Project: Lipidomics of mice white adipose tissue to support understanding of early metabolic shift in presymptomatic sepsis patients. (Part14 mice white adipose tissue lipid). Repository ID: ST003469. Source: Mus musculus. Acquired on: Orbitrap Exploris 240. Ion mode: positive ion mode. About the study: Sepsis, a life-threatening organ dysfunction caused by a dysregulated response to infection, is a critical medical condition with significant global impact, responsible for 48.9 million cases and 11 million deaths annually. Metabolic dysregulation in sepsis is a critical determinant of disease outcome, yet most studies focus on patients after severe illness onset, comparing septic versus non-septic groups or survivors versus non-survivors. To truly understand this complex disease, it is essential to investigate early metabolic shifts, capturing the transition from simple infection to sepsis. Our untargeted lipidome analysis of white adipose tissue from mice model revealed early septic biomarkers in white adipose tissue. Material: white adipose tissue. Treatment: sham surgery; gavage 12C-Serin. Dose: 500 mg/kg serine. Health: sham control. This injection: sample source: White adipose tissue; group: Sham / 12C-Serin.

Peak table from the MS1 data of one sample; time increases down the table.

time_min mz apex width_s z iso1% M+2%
14.31 684.203 6.8e5 6 - - -
14.31 1179.296 5.1e5 6 - - -
14.32 1156.394 7.9e6 3 1 100 87
14.32 1113.340 5.6e6 4 - - -
14.32 1116.514 5.4e6 3 - - -
14.32 1115.193 5.2e6 3 3 121 -
14.32 1115.483 5.2e6 3 - - -
14.32 1038.269 3.8e6 3 1 84 45
14.32 1115.226 3.7e6 4 - - -
14.32 355.070 3.5e6 3 1 26 -
14.32 359.028 3.2e6 4 - - -
14.32 1037.271 2.8e6 3 - - -
14.32 268.978 2.5e6 3 - - -
14.32 285.010 1.8e6 3 - - -
14.32 360.028 1.4e6 3 - - -
14.32 225.043 1.1e6 3 - - -
14.32 777.233 1.0e6 114 - - -
14.32 278.843 1.0e6 3 - - -
14.32 278.593 9.3e5 4 - - -
14.32 851.252 8.7e5 78 - - -
14.32 1129.371 8.4e5 4 - - -
14.32 279.093 7.9e5 3 - - -
14.32 1463.208 7.1e5 5 - - -
14.32 344.976 7.1e5 3 - - -
14.33 778.590 4.7e6 8 1 50 -
14.33 299.062 4.1e6 4 - - -
14.33 1155.381 2.7e6 4 - - -
14.33 1115.561 1.8e6 3 - - -
14.33 640.588 1.5e6 4 1 62 -
14.33 1087.305 1.0e6 6 - - -
14.33 1343.335 9.1e5 7 - - -
14.33 1448.256 8.8e5 7 - - -
14.33 279.342 8.3e5 3 - - -
14.33 281.051 8.2e5 5 - - -
14.33 708.513 5.4e5 9 - - -
14.33 853.250 5.3e5 8 - - -
14.34 1141.368 2.4e6 4 - - -
14.34 1144.271 1.9e6 8 1 101 73
14.34 666.603 1.1e6 3 - - -
14.34 716.639 1.1e6 2 - - -
